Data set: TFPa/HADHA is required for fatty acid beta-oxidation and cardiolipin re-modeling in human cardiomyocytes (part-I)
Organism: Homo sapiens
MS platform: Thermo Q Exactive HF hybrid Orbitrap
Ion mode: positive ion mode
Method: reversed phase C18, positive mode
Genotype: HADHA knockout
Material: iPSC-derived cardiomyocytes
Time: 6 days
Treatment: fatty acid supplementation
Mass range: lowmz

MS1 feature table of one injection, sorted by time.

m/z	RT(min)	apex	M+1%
502.2051	2.46	1.9e5	-
156.1131	2.46	9.5e5	-
288.2868	2.46	6.2e5	-
434.2187	2.46	4.0e5	-
326.3164	2.47	8.0e5	-
495.3611	2.47	7.0e5	-
366.2315	2.47	6.9e5	-
320.2347	2.47	4.1e5	-
492.1764	2.47	1.9e5	-
214.0739	2.48	4.1e5	-
278.8933	2.49	2.5e5	-
288.9217	2.52	1.8e5	-
480.4047	2.53	4.7e5	30
423.4308	2.53	8.3e5	29
353.2661	2.53	3.9e5	23
198.1766	2.56	2.3e5	-
429.2974	2.57	1.9e5	-
379.2819	2.58	4.9e5	-
144.9821	2.64	2.2e5	-
419.2766	2.65	4.0e5	29
414.3213	2.65	2.1e5	26
220.9343	2.66	1.9e5	-
454.3890	2.68	2.8e5	27
259.1473	2.69	3.3e5	20
214.1016	2.70	6.6e5	-
135.0837	2.70	2.3e5	-
174.1277	2.70	2.2e5	-
379.2818	2.71	1.1e6	-
296.2947	2.71	4.3e5	22
308.2949	2.71	3.5e5	18
347.2481	2.71	3.2e5	27
270.2792	2.72	4.6e5	25
520.3686	2.72	4.2e5	43
164.9299	2.74	2.2e5	-
198.1766	2.76	2.3e5	-
196.1612	2.77	1.9e5	-
454.3891	2.78	1.7e6	34
226.1802	2.78	1.0e6	11
270.2427	2.78	6.4e5	16
250.1778	2.78	4.9e5	7
